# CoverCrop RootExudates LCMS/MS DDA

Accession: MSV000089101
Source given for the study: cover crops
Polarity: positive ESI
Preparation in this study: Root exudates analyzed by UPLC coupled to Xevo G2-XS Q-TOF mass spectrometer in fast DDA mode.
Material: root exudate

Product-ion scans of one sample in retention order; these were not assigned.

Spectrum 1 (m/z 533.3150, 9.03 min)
Dominant, above 70% of base peak: [98.985]
Major, 30-70%: [155.048]
Minor, 10-30%: [211.111 267.172]
Trace, below 10%: [156.051 211.103]

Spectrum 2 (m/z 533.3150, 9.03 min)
Dominant, above 70% of base peak: [98.985]
Major, 30-70%: [155.048 211.112]
Minor, 10-30%: [267.173]
Trace, below 10%: [212.110]

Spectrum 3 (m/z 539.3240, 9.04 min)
Dominant, above 70% of base peak: [273.180]
Minor, 10-30%: [161.056 217.119]
Trace, below 10%: [104.992 272.197 274.183 291.212 457.824]

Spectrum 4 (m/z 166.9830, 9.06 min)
Dominant, above 70% of base peak: [84.963]
Major, 30-70%: [84.956]
Minor, 10-30%: [84.939]
Trace, below 10%: [77.039 97.036 97.067 97.983 107.086 127.072 140.987]

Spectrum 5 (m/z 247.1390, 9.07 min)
Dominant, above 70% of base peak: [124.091]
Trace, below 10%: [68.980 77.037 107.067 121.068 136.929 148.083 148.092 151.874 165.017 165.115 205.103 207.090]

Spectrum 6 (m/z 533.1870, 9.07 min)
Dominant, above 70% of base peak: [211.112 342.039 419.888]
Major, 30-70%: [161.015 229.984 239.125 261.082 270.016 323.120 357.173 447.828]

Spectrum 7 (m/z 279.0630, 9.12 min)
Dominant, above 70% of base peak: [201.047]
Minor, 10-30%: [202.053]
Trace, below 10%: [173.053]

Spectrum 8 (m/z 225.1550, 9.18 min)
Dominant, above 70% of base peak: [101.951]
Minor, 10-30%: [91.058 98.960 98.968]
Trace, below 10%: [56.946 67.053 97.069 97.969 99.944 99.963 125.990 136.054 138.967 141.963 142.907 153.003 171.118 211.141]

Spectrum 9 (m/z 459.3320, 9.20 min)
Dominant, above 70% of base peak: [309.244 368.918]
Major, 30-70%: [114.092 123.032 181.084 193.091 247.130 255.101 309.849 337.132 415.241 419.235 429.438]

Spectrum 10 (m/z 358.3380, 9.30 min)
Dominant, above 70% of base peak: [340.357]
Major, 30-70%: [106.084]
Minor, 10-30%: [70.066 314.335 314.693 327.999 341.364]
Trace, below 10%: [106.093 148.074 182.087 216.161 217.992 223.826 232.867 240.974 276.164 296.328 316.988]

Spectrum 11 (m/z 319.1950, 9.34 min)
Dominant, above 70% of base peak: [143.085 273.238 279.102 286.979]
Major, 30-70%: [116.057 124.091 201.044 217.058 219.182 237.122 279.231]

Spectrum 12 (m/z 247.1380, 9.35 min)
Dominant, above 70% of base peak: [124.086]
Minor, 10-30%: [148.087 148.095]
Trace, below 10%: [77.046 79.060 83.056 107.058 107.064 107.074 115.971 165.110 175.042 178.119 187.093 190.058 218.084 232.090]

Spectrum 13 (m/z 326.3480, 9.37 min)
Dominant, above 70% of base peak: [100.973 186.217]
Major, 30-70%: [95.083 149.065 197.075 215.134 226.863 226.874 243.176 285.102 286.099 286.987 298.206 300.250 310.829]
Minor, 10-30%: [137.046 147.040 281.150]

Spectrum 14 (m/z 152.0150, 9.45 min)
Dominant, above 70% of base peak: [69.995]
Major, 30-70%: [70.997]
Minor, 10-30%: [58.070 69.002 70.993 98.964 124.962 124.969 135.100]
Trace, below 10%: [57.938 77.038 85.933 125.960 126.959 134.097 150.047]

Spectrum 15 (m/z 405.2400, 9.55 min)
Dominant, above 70% of base peak: [268.162 282.878]
Major, 30-70%: [145.105 216.984 259.050 283.129 289.007 293.125 306.846 329.714 345.236 365.201]

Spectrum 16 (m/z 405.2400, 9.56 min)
Dominant, above 70% of base peak: [347.170]
Major, 30-70%: [244.140 286.955 300.822 317.907 329.140 329.752 347.254 349.217]
Minor, 10-30%: [92.058 273.937 304.919 324.236]

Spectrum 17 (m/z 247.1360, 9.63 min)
Dominant, above 70% of base peak: [124.091]
Minor, 10-30%: [124.082 148.090]
Trace, below 10%: [107.056 107.083 108.066 118.918 124.995 136.927 141.078 147.029 157.100 158.837 165.020 166.034 180.113 189.117 220.039]

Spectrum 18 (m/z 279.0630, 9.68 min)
Dominant, above 70% of base peak: [201.046]
Trace, below 10%: [149.025 173.053 202.050]

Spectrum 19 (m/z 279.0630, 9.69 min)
Dominant, above 70% of base peak: [201.047]
Minor, 10-30%: [202.053]
Trace, below 10%: [149.025 173.054]

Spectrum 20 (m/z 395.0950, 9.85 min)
Dominant, above 70% of base peak: [377.175]
Major, 30-70%: [166.076 170.010 279.143 335.183 351.140 373.129]
Minor, 10-30%: [109.022 151.074 163.158 187.152 234.178 251.071 267.113 321.137 335.833 377.113]

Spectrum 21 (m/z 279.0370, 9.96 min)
Dominant, above 70% of base peak: [201.047]
Trace, below 10%: [95.048 95.057 173.053 202.049]

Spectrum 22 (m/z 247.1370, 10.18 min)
Dominant, above 70% of base peak: [124.091]
Major, 30-70%: [124.084]
Minor, 10-30%: [149.133]
Trace, below 10%: [107.090 123.064 124.997 125.090 131.078 145.101 147.100 148.084 148.093 149.084 153.059 164.932 193.110 207.065 231.157]

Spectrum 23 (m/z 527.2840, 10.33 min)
Dominant, above 70% of base peak: [152.072 269.163 317.168 378.204 427.168 481.341]
Major, 30-70%: [164.932 243.147 289.079 365.144 371.793 381.243 383.012 398.234 399.229 428.924 439.795 487.062]

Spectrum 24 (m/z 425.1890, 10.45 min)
Dominant, above 70% of base peak: [365.197]
Minor, 10-30%: [89.060 133.090 207.065 239.156 245.116 272.894 281.185 297.891 316.052 365.217]
Trace, below 10%: [80.946 85.027 98.972 172.996 179.072 325.152 329.011]

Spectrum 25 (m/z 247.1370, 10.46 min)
Dominant, above 70% of base peak: [124.088]
Minor, 10-30%: [107.060 121.107 125.092 148.088 165.116]
Trace, below 10%: [66.033 69.069 98.957 107.083 119.084 135.115 148.082 186.136 189.165 191.160 201.045 206.190]

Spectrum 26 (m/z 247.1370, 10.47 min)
Dominant, above 70% of base peak: [124.087]
Major, 30-70%: [124.093]
Minor, 10-30%: [121.099 148.092]
Trace, below 10%: [73.029 79.057 81.067 93.069 125.101 145.975 147.073 148.080 161.135 165.025 220.100 229.164]

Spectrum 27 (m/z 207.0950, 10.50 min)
Dominant, above 70% of base peak: [84.961]
Minor, 10-30%: [124.085 124.967]
Trace, below 10%: [66.032 83.063 97.006 97.072 98.960 125.070 125.978 147.084 148.085 148.093 165.108 165.122 166.112 189.098]

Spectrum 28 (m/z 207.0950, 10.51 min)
Dominant, above 70% of base peak: [84.960]
Major, 30-70%: [84.968 148.089]
Minor, 10-30%: [124.092 124.965]
Trace, below 10%: [65.042 69.030 83.057 83.067 84.063 86.072 98.960 98.968 98.983 103.068 107.058 124.080 178.125]

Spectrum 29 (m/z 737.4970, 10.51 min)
Dominant, above 70% of base peak: [737.503]
Trace, below 10%: [225.881 494.082 584.931 615.949 637.717 638.933 697.341 698.068]

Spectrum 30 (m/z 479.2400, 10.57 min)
Dominant, above 70% of base peak: [156.058 318.164]
Major, 30-70%: [317.159 319.163 367.138]
Minor, 10-30%: [156.045 157.061 184.093 205.036 206.035 206.044 255.020 319.178 367.126 368.147]
Trace, below 10%: [195.014 297.009 381.011]

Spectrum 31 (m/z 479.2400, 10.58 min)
Dominant, above 70% of base peak: [156.058 318.162]
Major, 30-70%: [205.029 367.133 367.152]
Minor, 10-30%: [156.048 183.080 206.034 317.165 319.168]
Trace, below 10%: [143.050 157.069 184.102 207.970 220.973 317.150 352.944 461.286]

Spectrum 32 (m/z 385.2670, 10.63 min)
Dominant, above 70% of base peak: [112.119 258.837]
Major, 30-70%: [124.966 157.124 159.112 197.086 222.168 251.026 251.118 251.128 252.824 258.823]

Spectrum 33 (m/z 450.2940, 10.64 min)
Dominant, above 70% of base peak: [360.324]
Minor, 10-30%: [155.004 200.865 322.235 342.021 404.319 411.065]
Trace, below 10%: [193.088 208.010 259.135 261.181 265.130 321.070 358.323 360.301 361.334 404.305 433.244]

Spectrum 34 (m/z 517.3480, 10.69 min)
Dominant, above 70% of base peak: [80.952]
Major, 30-70%: [249.008 270.917 391.775 393.980 405.202 483.155]

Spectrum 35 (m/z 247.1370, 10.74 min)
Dominant, above 70% of base peak: [124.089]
Major, 30-70%: [121.106]
Minor, 10-30%: [124.099 191.163]
Trace, below 10%: [79.058 83.071 93.078 107.061 119.090 121.947 125.092 135.118 141.011 146.904 148.085 188.115 207.034]

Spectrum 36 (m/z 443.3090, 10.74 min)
Dominant, above 70% of base peak: [105.075]
Major, 30-70%: [111.054 174.979 189.938 211.061 229.068 261.062 279.088 310.932 355.280 377.015]

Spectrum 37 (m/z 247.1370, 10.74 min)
Dominant, above 70% of base peak: [124.091]
Major, 30-70%: [124.083]
Minor, 10-30%: [148.096]
Trace, below 10%: [93.074 118.009 125.091 133.051 135.117 163.160 165.114 166.094 183.050 189.120 189.163 191.008 207.037]

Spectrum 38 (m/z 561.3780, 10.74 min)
Dominant, above 70% of base peak: [327.059 517.312]
Major, 30-70%: [187.108 313.235 350.057 356.239 370.231 457.279]

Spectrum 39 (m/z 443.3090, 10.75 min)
Dominant, above 70% of base peak: [315.102]
Major, 30-70%: [121.059 165.117 218.117 316.947 317.035 331.001 362.841]

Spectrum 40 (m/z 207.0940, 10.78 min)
Dominant, above 70% of base peak: [84.962]
Minor, 10-30%: [83.057 124.091 124.965 148.093]
Trace, below 10%: [66.037 91.052 97.960 98.958 98.967 112.010 117.090 122.103 124.084 124.956 124.993 148.086 149.100]

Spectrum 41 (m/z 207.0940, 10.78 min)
Dominant, above 70% of base peak: [84.960]
Major, 30-70%: [148.092]
Minor, 10-30%: [83.060 98.961 98.967 124.088 124.966 148.084]
Trace, below 10%: [79.053 83.068 84.048 91.051 100.959 107.050 120.955 125.091 125.963 136.057]

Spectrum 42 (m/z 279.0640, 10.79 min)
Dominant, above 70% of base peak: [201.047]
Minor, 10-30%: [202.052]
Trace, below 10%: [173.051]

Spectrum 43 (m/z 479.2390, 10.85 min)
Dominant, above 70% of base peak: [318.162]
Major, 30-70%: [156.054 319.165 367.138]
Minor, 10-30%: [156.064 157.059 183.084 205.027 317.153 318.178 367.149]
Trace, below 10%: [157.067 205.040 259.175 292.954 357.801 376.192 386.993]

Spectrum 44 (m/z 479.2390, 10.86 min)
Dominant, above 70% of base peak: [318.165]
Major, 30-70%: [367.134]
Minor, 10-30%: [156.053 156.063 157.060 157.069 205.032 206.038 317.161]
Trace, below 10%: [191.086 203.071 215.082 255.016 301.162 319.159 319.187 367.155 368.163]

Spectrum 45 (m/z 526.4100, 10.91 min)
Dominant, above 70% of base peak: [133.088]
Major, 30-70%: [89.060 177.112 327.199]
Minor, 10-30%: [89.065 133.094 177.120 195.119 283.173 283.199]
Trace, below 10%: [90.062 187.098 217.092 221.133 239.154 240.135 284.180 327.216]

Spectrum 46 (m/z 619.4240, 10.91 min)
Dominant, above 70% of base peak: [483.786 522.015]
Major, 30-70%: [52.075 318.175 348.799 377.183 382.900 521.509 601.617]

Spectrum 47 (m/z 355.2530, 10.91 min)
Dominant, above 70% of base peak: [164.870 210.891 281.218]
Major, 30-70%: [89.058 143.963 152.062 158.986 165.874 175.054 182.082 182.998 221.153 254.879 266.110 268.008 315.250 328.269 339.224]

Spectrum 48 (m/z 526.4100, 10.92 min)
Dominant, above 70% of base peak: [133.088]
Major, 30-70%: [327.207]
Minor, 10-30%: [89.060 177.118]
Trace, below 10%: [131.072 134.098 195.129 221.135 283.177 284.182 315.034 319.223 328.189 328.204 330.266 343.236 404.159 445.812]

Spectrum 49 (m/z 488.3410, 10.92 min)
Dominant, above 70% of base peak: [195.006 360.862]
Major, 30-70%: [177.088 221.159 343.234 372.037 445.807]

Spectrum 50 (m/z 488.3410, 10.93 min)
Dominant, above 70% of base peak: [277.850 381.299]
Major, 30-70%: [219.998 306.288 357.225 479.548]

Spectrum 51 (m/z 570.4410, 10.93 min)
Dominant, above 70% of base peak: [133.087]
Minor, 10-30%: [177.113 177.122 221.140 283.181 327.203 371.227]
Trace, below 10%: [89.050 89.060 89.065 177.100 178.110 239.151 260.107 372.236 418.987 445.973 486.110]

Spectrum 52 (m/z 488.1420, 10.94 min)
Dominant, above 70% of base peak: [123.117 350.927 366.943 461.038]
Major, 30-70%: [82.951]

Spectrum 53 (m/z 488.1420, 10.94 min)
Dominant, above 70% of base peak: [82.947 181.912 275.185]

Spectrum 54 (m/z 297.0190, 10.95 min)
Dominant, above 70% of base peak: [265.026 281.053]
Major, 30-70%: [248.984 256.260]
Minor, 10-30%: [151.082 248.994 266.021 266.033 282.036]
Trace, below 10%: [73.046 73.050 91.057 102.096 127.076 135.047 158.956 207.031 256.275]

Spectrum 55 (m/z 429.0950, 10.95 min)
Dominant, above 70% of base peak: [133.989 229.127]
Major, 30-70%: [121.070 190.001 199.001 232.920 342.159 383.147 388.072]

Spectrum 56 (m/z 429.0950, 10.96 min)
Dominant, above 70% of base peak: [241.025]
Major, 30-70%: [132.993 145.090 205.124 242.065 280.173 301.144 351.142 370.298 382.943 389.175 389.239]
Minor, 10-30%: [99.049 331.061]

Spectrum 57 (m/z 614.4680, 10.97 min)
Dominant, above 70% of base peak: [133.088]
Major, 30-70%: [89.060 177.116 415.254]
Minor, 10-30%: [89.068 301.074 327.206 415.242 415.269 416.251 522.881]
Trace, below 10%: [131.072 134.089 142.080 267.190 390.117 390.896 574.026]

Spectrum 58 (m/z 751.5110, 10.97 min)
Dominant, above 70% of base peak: [751.520]
Trace, below 10%: [327.014 348.996 372.834 386.194 419.172 435.144 480.368 555.634 651.253 708.352]

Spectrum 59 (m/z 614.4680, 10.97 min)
Dominant, above 70% of base peak: [133.086]
Major, 30-70%: [89.058 177.110 415.257 416.259]
Minor, 10-30%: [133.093 177.122 371.241 523.056 524.062]
Trace, below 10%: [195.120 201.017 265.153 337.234 353.205 437.446 468.188 579.383]

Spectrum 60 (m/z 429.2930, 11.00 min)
Dominant, above 70% of base peak: [109.103 112.961 158.967 171.017 233.127 241.129 255.158 257.888 259.095 294.900 311.284 312.060 347.093 385.228]
